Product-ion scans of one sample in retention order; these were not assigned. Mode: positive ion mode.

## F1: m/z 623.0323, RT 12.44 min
540.0060 999
623.0323 864
477.9902 398
558.0135 352
475.9943 260
393.9697 238
455.9872 205
415.9715 153
413.9774 152
331.9535 131
541.0112 125
351.9604 89
289.9431 89
353.9572 72
457.9827 70
329.9574 62
395.9654 53
478.9933 46
287.9505 43
559.0217 43
333.9511 42
274.9340 41

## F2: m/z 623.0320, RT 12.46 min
540.0062 999
623.0314 884
477.9899 413
558.0161 380
393.9702 251
475.9942 249
455.9875 239
413.9761 183
415.9721 181
331.9536 132
541.0093 118
289.9435 88
351.9599 78
457.9827 76
353.9550 58
291.9387 52
269.9386 52
478.9896 52
559.0167 50
290.9326 46
204.9751 45
329.9594 42

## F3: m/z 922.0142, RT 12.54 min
922.0118 999
622.0240 97
789.9813 67
232.9247 48
266.9080 36
705.9866 35
678.0074 31
416.8018 29
282.8804 28
266.8474 26
851.8985 26
791.0042 26
212.9420 26
382.8264 25
431.0975 24
214.9093 24
739.9696 24
739.8959 24
230.8895 23
244.9199 23
315.8732 23
685.9449 22

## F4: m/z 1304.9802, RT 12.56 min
701.9625 999
703.9584 404
683.9462 360
681.9527 168
702.9655 162
685.9528 155
711.9548 147
582.0054 82
684.9530 82
704.9708 66
663.9455 58
602.0339 58
713.9704 43
705.9783 40
637.9575 39

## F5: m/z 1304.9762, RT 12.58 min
701.9633 999
703.9629 499
683.9491 353
681.9506 174
711.9617 163
685.9522 159
702.9645 128
582.0143 95
704.9681 75
602.0178 72
713.9491 61
663.9451 53
637.9490 46
684.9476 42
701.8640 36
705.9749 31

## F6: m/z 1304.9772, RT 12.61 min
701.9646 999
703.9629 451
683.9526 361
711.9571 177
681.9487 163
702.9625 140
582.0170 100
685.9570 94
704.9631 65
684.9620 64
602.0229 62
713.9698 41

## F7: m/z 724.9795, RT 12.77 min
701.9608 999
703.9520 539
622.0244 239
683.9536 224
685.9448 224
602.0304 210
684.9492 145
582.0088 138
702.9655 136
681.9548 120
701.8562 110
711.9536 108
702.9363 102
661.9510 91
663.9487 90
535.6350 89
703.8933 81
415.9950 79
520.0220 77
621.9144 76
637.9481 74
713.9338 73

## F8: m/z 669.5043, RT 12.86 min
622.0266 999
623.0336 146
602.0200 108
582.0334 49
540.0005 48
478.9926 46
603.0220 45
477.9928 40

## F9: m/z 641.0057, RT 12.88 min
602.0347 999
540.0017 231
536.5173 228
540.2659 208
603.0236 197
622.0165 180
617.9523 177
482.7348 166
489.2393 154

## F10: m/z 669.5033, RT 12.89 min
622.0291 999
602.0176 145
623.0293 115
540.0034 97
539.9626 45
413.9809 39
564.2198 31

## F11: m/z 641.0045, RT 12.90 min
602.0177 999
603.0199 345
622.0239 304
457.3916 242
139.9762 199
267.9121 186
478.0032 186
539.1271 172
539.9968 162
373.7083 156
435.8856 151
475.8009 151
541.0480 151
583.6813 151
355.0465 145

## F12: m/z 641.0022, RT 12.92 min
602.0278 999
621.9979 294
603.0196 289
464.1998 220
456.9126 197
442.6591 186
510.6176 156
576.7943 156
549.3143 146
582.0576 146
496.8010 138
406.2809 135

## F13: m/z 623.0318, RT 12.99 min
540.0061 999
623.0314 857
477.9897 402
558.0181 339
393.9697 262
475.9936 260
455.9860 200
413.9753 171
331.9535 133
415.9734 124
541.0089 114
351.9586 92
289.9445 70
457.9838 61
373.9648 58
287.9474 53
395.9659 51
329.9583 46
353.9557 45
559.0231 44
125.9941 42
478.9879 41

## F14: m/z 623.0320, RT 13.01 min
540.0058 999
623.0318 954
477.9892 385
558.0167 355
393.9695 251
475.9930 222
455.9872 221
413.9772 167
331.9533 134
415.9722 129
541.0086 115
351.9600 108
289.9425 72
457.9820 64
329.9572 53
290.9278 51
287.9477 51
353.9565 49
478.9881 48
395.9657 48
559.0186 45
333.9501 45

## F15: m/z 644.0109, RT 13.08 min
644.0125 999
602.0245 527
603.0193 161
623.0488 97
582.0007 75
455.9669 63
517.9924 63
599.9634 62
541.9926 61
522.0117 60
266.9118 57
352.0269 56
457.9837 55
360.2320 53

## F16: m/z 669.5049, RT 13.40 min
622.0283 999
602.0234 174
623.0370 147
540.0117 107
562.0094 103
603.0236 88
477.9964 57
541.0419 51
639.5062 46
648.9739 45
502.0085 44

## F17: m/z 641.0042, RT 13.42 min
602.0228 999
455.9836 137
582.0156 121
603.0093 104
622.0284 99
637.9738 92
539.9998 86
631.0460 86
541.0058 83
518.0029 69
539.6835 65
385.0468 62
617.9683 60
263.9990 58

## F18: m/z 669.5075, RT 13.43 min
622.0302 999
602.0270 152
623.0204 102
603.0283 79
648.9779 58
539.9922 55
464.8908 37
564.5555 34
621.8903 34
459.9893 33
192.0128 32
415.9686 32
514.8818 32

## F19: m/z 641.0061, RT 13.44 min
602.0266 999
641.0015 160
562.0018 131
603.0291 115
329.9539 80
206.9601 71
538.0162 67
602.9790 67
601.9297 63
393.9661 61
513.3694 60
282.9144 57
619.9108 57
475.9926 56

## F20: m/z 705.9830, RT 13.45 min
644.0135 999
602.0245 299
705.9818 273
622.0269 123
645.0139 123
601.9543 119
543.5681 74
184.9695 62
293.9944 57
485.2058 56
574.9639 54
581.9129 54
688.9624 53
456.0102 52

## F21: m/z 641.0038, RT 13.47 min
602.0272 999
455.9913 116
339.0119 102
637.9874 92
435.7763 73

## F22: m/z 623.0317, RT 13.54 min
540.0060 999
623.0319 861
477.9889 385
558.0160 345
393.9715 259
475.9937 254
455.9873 209
413.9769 168
415.9716 151
541.0085 144
331.9534 113
351.9591 93
289.9431 71
457.9848 65
269.9359 58
353.9539 57
373.9646 57
478.9898 52
333.9477 47
290.9286 43
125.9931 42
329.9585 42

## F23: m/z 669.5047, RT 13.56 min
622.0245 999
623.0384 156
540.0071 139
478.0054 85
602.0204 85
624.0348 75
603.0245 66
562.0193 61
581.9854 61
511.6810 59
455.9817 57
667.3960 53
642.9722 50
394.9571 46
415.9771 45

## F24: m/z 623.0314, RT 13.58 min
540.0056 999
623.0317 896
558.0173 392
477.9886 364
393.9706 245
475.9933 241
455.9867 190
415.9720 149
413.9762 144
331.9527 121
541.0091 114
351.9597 90
289.9439 75
457.9828 67
290.9276 55
395.9671 54
478.9891 54
353.9549 50
329.9575 46
373.9653 44
125.9923 43
559.0185 42

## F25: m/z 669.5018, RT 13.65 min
622.0283 999
602.0225 266
623.0370 262
540.0033 239
455.9776 94
519.9973 80
621.9082 80
311.0152 73
478.9792 66
393.9667 63
639.4874 63
349.9627 56
271.0326 52
582.0281 50
502.0164 50
559.0075 48
331.9514 47
628.9781 46

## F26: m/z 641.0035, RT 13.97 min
602.0230 999
540.0190 127
455.9873 124
518.0073 115
582.0181 107
538.0118 95
138.9900 94
603.0242 94
300.9733 84
505.2436 68
622.0289 67
456.9849 59
210.9667 59
431.1355 58
477.9803 58
562.0173 58
601.9067 57
491.7201 56
326.8632 55
477.3304 55
503.8330 52
393.9648 51

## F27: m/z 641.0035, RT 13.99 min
602.0256 999
582.0093 185
603.0289 153
601.9348 120
456.0134 85
604.0411 81
637.9714 74
538.0180 73
540.0070 61
207.0596 56
416.9561 56
186.0073 50
207.9536 48
583.0118 48
393.9515 47
311.9430 45

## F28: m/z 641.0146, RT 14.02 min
602.0316 999
603.0218 107
641.0200 66
602.9807 62
582.0247 55
435.9892 53
477.9863 53
540.0295 51
290.9428 49
218.9381 45
630.9487 45
562.0246 42
561.9806 40
617.9760 40
637.9850 38
539.0202 37
455.9938 37

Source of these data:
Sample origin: Bacillus subtilis
Instrument: maXis
Genotype: morphotype ML
Strain: EA-CB0015
Study: Morphotypes of Bacillus subtilis EA-CB0015
Repository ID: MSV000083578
